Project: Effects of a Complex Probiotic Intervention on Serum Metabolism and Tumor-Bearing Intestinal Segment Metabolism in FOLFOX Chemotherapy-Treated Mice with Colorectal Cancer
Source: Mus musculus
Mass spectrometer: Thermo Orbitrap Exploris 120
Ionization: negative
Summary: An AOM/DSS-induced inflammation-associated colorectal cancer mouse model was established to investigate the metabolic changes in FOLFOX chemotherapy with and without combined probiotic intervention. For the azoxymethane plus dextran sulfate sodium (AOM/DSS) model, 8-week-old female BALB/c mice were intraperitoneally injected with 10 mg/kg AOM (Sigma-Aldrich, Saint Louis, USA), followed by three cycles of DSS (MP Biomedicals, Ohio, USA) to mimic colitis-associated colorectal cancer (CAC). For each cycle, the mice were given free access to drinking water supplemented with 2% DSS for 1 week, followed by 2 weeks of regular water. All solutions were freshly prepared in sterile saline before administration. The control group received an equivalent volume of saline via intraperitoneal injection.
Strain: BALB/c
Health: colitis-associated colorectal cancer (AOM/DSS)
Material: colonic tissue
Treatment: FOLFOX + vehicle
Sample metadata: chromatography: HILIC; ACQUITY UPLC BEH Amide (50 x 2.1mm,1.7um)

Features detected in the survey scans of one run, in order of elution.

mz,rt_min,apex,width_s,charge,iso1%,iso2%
488.266,0.55,2.6e5,5,-,-,-
473.256,0.55,2.3e5,3,-,-,-
482.220,0.55,2.1e5,5,-,-,-
137.986,0.55,1.9e5,7,-,-,-
248.033,0.55,1.6e5,5,-,-,-
120.979,0.55,1.3e5,5,-,-,-
442.242,0.56,1.4e6,3,1,23,-
918.592,0.56,1.4e6,3,1,56,-
998.593,0.56,1.3e6,4,1,69,-
364.178,0.56,1.2e6,4,-,-,-
336.147,0.56,9.0e5,4,-,-,-
492.240,0.56,7.7e5,3,-,-,-
302.061,0.56,6.5e5,3,-,-,-
362.162,0.56,6.5e5,5,-,-,-
294.178,0.56,5.2e5,5,-,-,-
209.030,0.56,5.0e5,6,-,-,-
962.537,0.56,4.9e5,5,-,-,-
996.577,0.56,4.0e5,5,-,-,-
458.220,0.56,4.0e5,9,-,-,-
964.549,0.56,3.6e5,7,-,-,-
432.204,0.56,2.9e5,9,-,-,-
827.552,0.56,2.8e5,3,-,-,-
552.298,0.56,2.2e5,7,-,-,-
166.025,0.56,2.0e5,4,-,-,-
151.039,0.56,1.6e5,3,-,-,-
852.609,0.57,1.4e6,3,1,48,-
871.575,0.57,1.2e6,5,1,56,-
890.588,0.57,8.7e5,3,-,-,-
850.594,0.57,7.4e5,5,1,48,-
916.577,0.57,7.4e5,3,1,56,-
848.579,0.57,6.0e5,6,1,50,-
270.206,0.57,4.4e5,3,-,-,-
936.521,0.57,4.0e5,7,-,-,-
658.864,0.57,3.9e5,5,2,65,-
811.519,0.57,3.2e5,3,-,-,-
187.097,0.57,3.2e5,7,-,-,-
334.131,0.57,3.0e5,3,-,-,-
994.561,0.57,2.5e5,4,-,-,-
628.838,0.57,2.1e5,6,-,-,-
227.128,0.57,1.8e5,9,-,-,-
